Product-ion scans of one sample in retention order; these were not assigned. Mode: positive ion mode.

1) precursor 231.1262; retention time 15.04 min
dominant (50-100%) | 83.0489
major (20-50%) | 81.0323, 149.0956
minor (5-20%) | 69.0334, 77.0388, 84.0497, 91.0520, 93.0694, 95.0464, 97.0260, 105.0698, 107.0852, 119.0863, 121.0647, 129.0677, 133.0639, 135.1158, 143.0832
trace (0-5%) | 79.0534, 117.0687, 150.1037, 196.1067

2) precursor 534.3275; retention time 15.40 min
dominant (50-100%) | 151.0756
minor (5-20%) | 109.0676, 109.1204, 135.0814, 152.0791, 153.0791, 167.0674, 205.2347, 219.1266
trace (0-5%) | 231.1301, 248.1629

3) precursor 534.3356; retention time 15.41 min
dominant (50-100%) | 151.0759
minor (5-20%) | 152.0888, 167.0715, 183.0692, 233.1482
trace (0-5%) | 85.0629, 153.0756, 249.1659

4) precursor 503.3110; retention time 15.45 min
dominant (50-100%) | 151.0753
major (20-50%) | 203.1857
minor (5-20%) | 83.0490, 84.0507, 85.1113, 95.0879, 109.0956, 119.0825, 133.0927, 147.0888, 148.1173, 151.1252, 152.0766, 173.0880, 204.1784, 213.1342, 221.2313, 237.1691

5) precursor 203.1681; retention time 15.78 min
dominant (50-100%) | 93.0693, 95.0853, 107.0857, 109.1018, 121.1009
major (20-50%) | 67.0537, 69.0690, 79.0535, 81.0697, 91.0542, 123.1161, 135.1171, 149.1326
minor (5-20%) | 77.0388, 83.0842, 97.0998, 105.0687, 119.0891, 163.1488
trace (0-5%) | 111.1171, 137.1333, 147.1158

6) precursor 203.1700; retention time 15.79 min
dominant (50-100%) | 81.0698, 93.0694, 95.0850, 107.0858, 109.1006, 121.1016
major (20-50%) | 67.0546, 69.0697, 79.0534, 91.0545, 105.0692, 123.1179, 135.1165, 149.1336
minor (5-20%) | 77.0396, 83.0857, 97.1029, 119.0856, 147.1151, 163.1471
trace (0-5%) | 111.1165

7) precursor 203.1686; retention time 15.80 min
dominant (50-100%) | 81.0699, 93.0698, 95.0855, 107.0855, 109.1011, 121.1019
major (20-50%) | 67.0543, 69.0696, 79.0534, 91.0534, 105.0682, 123.1174, 135.1183, 149.1326
minor (5-20%) | 77.0382, 83.0858, 97.1003, 119.0847, 147.1190, 163.1527
trace (0-5%) | 111.1155, 133.1018

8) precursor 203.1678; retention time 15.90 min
dominant (50-100%) | 81.0694, 93.0686, 95.0850, 105.0699, 107.0864, 109.1012, 121.1020
major (20-50%) | 67.0538, 69.0685, 79.0542, 83.0841, 91.0548, 123.1169, 135.1178, 149.1323
minor (5-20%) | 77.0386, 97.1025, 119.0852, 131.0776, 147.1156, 148.1282, 163.1491

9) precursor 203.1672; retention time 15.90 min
dominant (50-100%) | 81.0695, 93.0698, 95.0858, 107.0850, 109.1008, 121.1006
major (20-50%) | 67.0542, 69.0695, 79.0552, 91.0539, 105.0719, 119.0843, 123.1161, 133.1021, 135.1175, 147.1170, 149.1325
minor (5-20%) | 77.0398, 83.0845, 97.0994, 120.0883, 161.1274

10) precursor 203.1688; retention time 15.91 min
dominant (50-100%) | 67.0549, 81.0698, 91.0545, 93.0709, 95.0863, 105.0695, 107.0856, 109.1005, 121.1018
major (20-50%) | 69.0697, 79.0526, 119.0857, 123.1173, 133.1020, 135.1174, 147.1153, 149.1333
minor (5-20%) | 77.0383, 83.0853, 145.1012, 161.1334, 163.1521

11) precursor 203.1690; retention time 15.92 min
dominant (50-100%) | 81.0700, 91.0541, 93.0706, 95.0842, 105.0700, 107.0856, 109.1027, 121.1011, 147.1160
major (20-50%) | 67.0538, 69.0698, 79.0547, 119.0861, 123.1159, 133.1026, 135.1156, 149.1331
minor (5-20%) | 77.0406, 92.0678, 106.0739, 131.0866, 161.1350

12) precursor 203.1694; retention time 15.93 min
dominant (50-100%) | 69.0703, 81.0694, 91.0534, 93.0707, 95.0863, 105.0705, 107.0852, 121.1010
major (20-50%) | 67.0542, 79.0548, 109.1011, 119.0869, 133.1000, 135.1183, 147.1160, 149.1322
minor (5-20%) | 77.0385, 123.1154, 131.0811, 134.1033, 148.1198, 161.1354

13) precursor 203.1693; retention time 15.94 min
dominant (50-100%) | 81.0692, 93.0689, 95.0861, 105.0698, 107.0864, 119.0866, 147.1179
major (20-50%) | 67.0536, 69.0700, 79.0538, 91.0549, 109.1004, 121.1015, 133.1007, 149.1310
minor (5-20%) | 92.0587, 106.0740, 123.1172, 131.0861, 135.1156, 145.1007, 161.1335

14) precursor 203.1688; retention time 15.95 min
dominant (50-100%) | 91.0546, 93.0694, 95.0861, 105.0705, 107.0858, 119.0847, 147.1165
major (20-50%) | 67.0539, 69.0688, 79.0539, 81.0699, 109.1005, 121.1010, 133.1001
minor (5-20%) | 77.0381, 123.1164, 131.0850, 135.1159, 145.1021, 148.1179, 149.1308, 161.1319

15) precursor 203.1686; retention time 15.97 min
dominant (50-100%) | 91.0546, 93.0711, 95.0857, 105.0700, 147.1160
major (20-50%) | 67.0544, 81.0711, 107.0858, 109.1003, 119.0864, 121.1002, 133.1010
minor (5-20%) | 69.0698, 79.0546, 83.0888, 103.0533, 106.0755, 123.1151, 135.1176, 145.1036, 149.1309, 161.1319

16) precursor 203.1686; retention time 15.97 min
dominant (50-100%) | 105.0698, 119.0848, 147.1168
major (20-50%) | 67.0538, 79.0535, 81.0707, 91.0540, 93.0696, 95.0855, 107.0865, 109.1002, 121.1004, 133.1011
minor (5-20%) | 69.0705, 77.0390, 123.1159, 135.1170, 148.1214, 149.1325, 159.1133, 160.1289, 161.1309

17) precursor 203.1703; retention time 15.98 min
dominant (50-100%) | 105.0703, 107.0857, 119.0851
major (20-50%) | 67.0535, 69.0712, 79.0526, 81.0708, 91.0543, 93.0697, 95.0852, 109.1014, 121.1014, 133.1011, 147.1181
minor (5-20%) | 77.0388, 123.1166, 131.0839, 135.1157, 145.1015, 149.1359, 159.1160, 161.1310

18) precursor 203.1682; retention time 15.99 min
dominant (50-100%) | 81.0697, 91.0544, 93.0706, 95.0857, 105.0698, 107.0858, 119.0854, 133.1017, 147.1170
major (20-50%) | 67.0542, 69.0688, 79.0531, 109.1035, 121.1011, 123.1160, 161.1316
minor (5-20%) | 77.0383, 83.0862, 135.1160, 145.0991, 149.1322, 175.1478

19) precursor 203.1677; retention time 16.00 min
dominant (50-100%) | 81.0716, 91.0557, 93.0699, 95.0862, 105.0708, 107.0855, 109.1010, 119.0862, 147.1191
major (20-50%) | 67.0543, 69.0695, 79.0545, 121.1010, 133.0997, 135.1157, 149.1298, 161.1295
minor (5-20%) | 77.0386, 83.0832, 106.0727, 123.1154, 160.1264

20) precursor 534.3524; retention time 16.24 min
dominant (50-100%) | 151.0752
major (20-50%) | 263.2365
minor (5-20%) | 83.0494, 121.1104, 133.1252, 135.1136, 149.1770, 152.0772, 165.1626, 167.0680, 175.1467, 233.1611, 245.2297, 264.2386, 337.2863, 337.3285, 355.2802
trace (0-5%) | 167.1906

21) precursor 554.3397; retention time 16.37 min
dominant (50-100%) | 151.0743
minor (5-20%) | 83.0492, 147.0469, 152.0828, 205.1919, 231.1350, 249.1475
trace (0-5%) | 107.0822, 135.1156

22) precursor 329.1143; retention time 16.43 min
dominant (50-100%) | 151.0746
major (20-50%) | 147.0818
minor (5-20%) | 81.0307, 83.0491, 95.0137, 109.0607, 121.0119, 121.0992, 133.0640, 152.0796, 175.0768
trace (0-5%) | 73.0091, 87.0268, 135.1159, 165.0915

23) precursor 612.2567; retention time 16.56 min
dominant (50-100%) | 151.0739
minor (5-20%) | 83.0477, 125.0811, 152.0761, 183.0655, 231.1439, 249.1516, 281.1437, 297.0873, 343.1728
trace (0-5%) | 113.0470, 379.1934, 577.2079

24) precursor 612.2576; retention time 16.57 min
dominant (50-100%) | 151.0748
minor (5-20%) | 152.0795, 183.0664, 231.1313, 249.1458, 281.1378
trace (0-5%) | 133.0646

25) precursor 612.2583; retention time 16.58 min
dominant (50-100%) | 151.0765
minor (5-20%) | 83.0504, 152.0796, 183.0629, 231.1356, 249.1479, 281.1331

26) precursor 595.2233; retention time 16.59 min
dominant (50-100%) | 151.0757
minor (5-20%) | 83.0482, 133.0613, 152.0869, 162.1113, 167.0686, 183.0615, 193.0738, 231.1284, 263.1135, 281.1350, 313.1296, 336.2738, 463.1702

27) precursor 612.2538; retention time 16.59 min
dominant (50-100%) | 151.0747
minor (5-20%) | 152.0781, 183.0658, 249.1475, 249.1838, 281.1375
trace (0-5%) | 231.1474

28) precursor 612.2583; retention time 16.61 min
dominant (50-100%) | 151.0742
minor (5-20%) | 152.0793, 183.0618, 231.1368, 249.1508, 281.1445

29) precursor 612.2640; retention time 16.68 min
dominant (50-100%) | 151.0762
major (20-50%) | 249.1499, 281.1449
minor (5-20%) | 133.0719, 152.0771, 183.0655
trace (0-5%) | 194.0865, 249.2078, 577.2586

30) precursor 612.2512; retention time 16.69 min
dominant (50-100%) | 151.0755
major (20-50%) | 183.0643, 249.1438, 281.1389
minor (5-20%) | 83.0477, 152.0780, 282.1447
trace (0-5%) | 231.1341, 317.2043

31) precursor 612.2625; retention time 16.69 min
dominant (50-100%) | 151.0756
major (20-50%) | 281.1353
minor (5-20%) | 83.0493, 152.0763, 183.0666, 225.0766, 231.1359, 249.1474, 297.0959

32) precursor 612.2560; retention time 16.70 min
dominant (50-100%) | 151.0742
major (20-50%) | 183.0636, 249.1483, 281.1372
minor (5-20%) | 152.0771, 225.0766, 231.1367
trace (0-5%) | 83.0456, 250.1439

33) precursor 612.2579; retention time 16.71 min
dominant (50-100%) | 151.0747
major (20-50%) | 183.0643, 249.1490, 281.1383
minor (5-20%) | 152.0800, 184.0652, 225.0770, 231.1337, 282.1451
trace (0-5%) | 83.0505, 250.1502

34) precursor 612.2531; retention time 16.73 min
dominant (50-100%) | 151.0747
major (20-50%) | 183.0641, 249.1480
minor (5-20%) | 83.0505, 152.0817, 225.0731, 231.1442, 281.1395, 282.1387
trace (0-5%) | 184.0647, 213.1277, 250.1501

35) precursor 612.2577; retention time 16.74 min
dominant (50-100%) | 151.0746
major (20-50%) | 249.1478, 281.1354
minor (5-20%) | 152.0775, 183.0661, 231.1380
trace (0-5%) | 83.0476, 225.0739, 282.1356

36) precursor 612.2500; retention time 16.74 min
dominant (50-100%) | 151.0759
major (20-50%) | 183.0650
minor (5-20%) | 152.0790, 249.1502, 281.1396
trace (0-5%) | 250.1482, 282.1367

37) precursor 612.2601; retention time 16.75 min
dominant (50-100%) | 151.0756
major (20-50%) | 183.0645, 249.1507, 281.1364
minor (5-20%) | 81.0716, 83.0463, 152.0784, 225.0766, 231.1359, 282.1411
trace (0-5%) | 184.0696, 193.1005, 213.1210

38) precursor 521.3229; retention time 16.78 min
dominant (50-100%) | 151.0753
major (20-50%) | 255.1793
minor (5-20%) | 81.0677, 83.0486, 133.0704, 135.1118, 147.0770, 152.0804, 163.1375, 173.0933, 192.0915, 193.0837, 203.1791, 213.1217, 214.1268, 219.1726, 221.1931, 231.1348, 249.1520, 256.1775, 295.2270, 414.8118

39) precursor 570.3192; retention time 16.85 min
dominant (50-100%) | 151.0763
major (20-50%) | 235.1504
minor (5-20%) | 123.0826, 151.1347, 152.0816, 201.1607, 203.1804, 222.0786, 231.1417, 237.1805, 249.1512, 253.1586, 263.1091, 284.1292, 500.3386

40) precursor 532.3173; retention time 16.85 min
dominant (50-100%) | 151.0740
minor (5-20%) | 83.0509, 135.0755, 139.1183, 152.0773, 183.0658, 184.1053, 191.1190, 235.1890, 247.1320

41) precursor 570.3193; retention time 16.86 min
dominant (50-100%) | 151.0756
major (20-50%) | 235.1554
minor (5-20%) | 83.0555, 95.0830, 107.1106, 152.0764, 152.1139, 203.1800, 213.1298, 223.1732, 231.1740, 236.1525, 249.1490, 250.1486, 517.3030, 536.3442

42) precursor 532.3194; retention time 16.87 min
dominant (50-100%) | 151.0751
minor (5-20%) | 83.0502, 152.0800, 217.1173

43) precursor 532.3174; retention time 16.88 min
dominant (50-100%) | 151.0748
major (20-50%) | 83.0493
minor (5-20%) | 109.0675, 152.0717, 183.0699, 247.1387
trace (0-5%) | 217.1273

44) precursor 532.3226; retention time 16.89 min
dominant (50-100%) | 151.0746
minor (5-20%) | 83.0513, 152.0774, 183.0611, 233.1463
trace (0-5%) | 215.0920

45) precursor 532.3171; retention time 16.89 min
dominant (50-100%) | 151.0742
minor (5-20%) | 83.0488, 183.0635, 233.1503
trace (0-5%) | 109.0645, 167.0733, 181.1574, 247.1507

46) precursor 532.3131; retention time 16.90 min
dominant (50-100%) | 151.0742
minor (5-20%) | 83.0468, 183.0671

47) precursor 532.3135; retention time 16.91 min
dominant (50-100%) | 151.0747
minor (5-20%) | 83.0501, 152.0818, 183.0646, 247.1379
trace (0-5%) | 83.0730, 414.2546

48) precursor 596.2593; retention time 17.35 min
dominant (50-100%) | 151.0760
major (20-50%) | 249.1478
minor (5-20%) | 91.0530, 152.0816, 193.0855, 213.1184, 229.1245, 231.1404, 232.1392, 232.1994, 247.1323, 249.2104, 250.1564, 279.0945, 397.2628, 561.2267
trace (0-5%) | 121.1002, 231.1815, 353.3311

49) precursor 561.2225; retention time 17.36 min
dominant (50-100%) | 151.0751
minor (5-20%) | 83.0499, 135.1149, 147.0842, 149.0595, 173.0924, 183.0454, 199.0388, 231.1300, 249.1419, 279.0916, 347.0807

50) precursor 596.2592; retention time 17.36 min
dominant (50-100%) | 151.0751
major (20-50%) | 249.1477
minor (5-20%) | 83.0479, 152.0809, 213.1308, 231.1351, 247.1318, 250.1487, 561.2316

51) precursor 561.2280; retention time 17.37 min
dominant (50-100%) | 151.0759
major (20-50%) | 83.0489
minor (5-20%) | 147.0833, 152.0767, 173.0876, 191.0700, 193.0807, 199.0401, 231.1441, 249.1407
trace (0-5%) | 167.0904, 175.0709, 279.0952, 305.1627, 381.2810, 483.7722

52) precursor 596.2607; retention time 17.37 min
dominant (50-100%) | 151.0757
major (20-50%) | 249.1497
minor (5-20%) | 83.0470, 152.0792, 193.0840, 231.1389, 247.1280, 279.1008, 561.2331, 562.2332
trace (0-5%) | 213.1281, 250.1580

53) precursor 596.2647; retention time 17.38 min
dominant (50-100%) | 151.0761
major (20-50%) | 249.1483
minor (5-20%) | 83.0498, 152.0791, 193.0857, 213.1361, 231.1380, 247.1339, 561.2346, 562.2300
trace (0-5%) | 147.0770, 250.1518, 279.1085, 563.2521

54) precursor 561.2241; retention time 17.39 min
dominant (50-100%) | 151.0760
minor (5-20%) | 83.0503, 135.1149, 147.0773, 152.0777, 213.1261, 231.1364, 247.1364, 249.1522
trace (0-5%) | 173.0588, 189.0526, 231.1813

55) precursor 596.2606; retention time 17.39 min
dominant (50-100%) | 151.0756
major (20-50%) | 249.1496
minor (5-20%) | 83.0492, 152.0770, 193.0832, 213.1274, 231.1348, 247.1337, 250.1500, 561.2308, 562.2372

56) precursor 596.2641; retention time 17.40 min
dominant (50-100%) | 151.0760
major (20-50%) | 249.1482
minor (5-20%) | 152.0777, 193.0855, 231.1366, 247.1359, 561.2308, 562.2570
trace (0-5%) | 213.1258

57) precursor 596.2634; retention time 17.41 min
dominant (50-100%) | 151.0751
major (20-50%) | 249.1484
minor (5-20%) | 83.0482, 147.0803, 152.0776, 193.0896, 247.1356, 250.1473, 561.2323, 562.2289
trace (0-5%) | 213.1222, 231.1382

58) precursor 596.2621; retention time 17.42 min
dominant (50-100%) | 151.0749
major (20-50%) | 249.1482
minor (5-20%) | 152.0786, 173.0920, 193.0882, 229.1198, 231.1334, 247.1324, 250.1496, 561.2356, 562.2380
trace (0-5%) | 213.1320, 295.0793

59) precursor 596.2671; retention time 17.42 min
dominant (50-100%) | 151.0755
major (20-50%) | 249.1496, 561.2315
minor (5-20%) | 147.0902, 152.0816, 193.0870, 213.1279, 229.1167, 231.1354, 247.1312, 250.1518, 562.2347, 563.2354
trace (0-5%) | 295.0851

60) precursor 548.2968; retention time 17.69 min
dominant (50-100%) | 151.0749
minor (5-20%) | 109.0670, 152.0775, 165.0364, 175.0662, 183.0464, 213.1254, 214.1246, 231.1426, 249.1510, 250.1542, 265.1335, 266.1306, 413.1852, 414.1760
trace (0-5%) | 83.0451, 99.0792, 148.0792, 149.0885, 181.1248, 185.0836, 281.1234

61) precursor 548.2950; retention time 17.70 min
dominant (50-100%) | 151.0740
minor (5-20%) | 139.1107, 152.0816, 173.0990, 183.0442, 193.0833, 231.1385, 249.1448, 265.1279, 266.1248, 313.1649, 413.1767
trace (0-5%) | 184.0488, 303.1430, 431.1908

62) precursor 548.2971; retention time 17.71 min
dominant (50-100%) | 151.0754
major (20-50%) | 183.0489, 265.1256
minor (5-20%) | 83.0500, 133.0614, 152.0795, 173.0931, 184.0484, 193.0896, 213.1296, 231.1429, 249.1478, 333.1141, 413.1774, 414.1757, 431.1874
trace (0-5%) | 123.1144, 165.0356, 233.1107, 257.1102, 266.1227, 514.2618

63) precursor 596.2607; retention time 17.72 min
dominant (50-100%) | 151.0755
major (20-50%) | 167.0714, 249.1498, 265.1416
minor (5-20%) | 152.0779, 168.0772, 175.1049, 191.0704, 209.0771, 231.1365, 232.1311, 265.2766, 266.1501
trace (0-5%) | 76.0358, 191.1483, 193.0928, 220.1393, 337.2637

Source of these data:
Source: Eremophila pterocarpa
Acquired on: micrOTOF-Q II
Run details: material: leaf extract; setting: eremean; phylogenetic clade: h10
Data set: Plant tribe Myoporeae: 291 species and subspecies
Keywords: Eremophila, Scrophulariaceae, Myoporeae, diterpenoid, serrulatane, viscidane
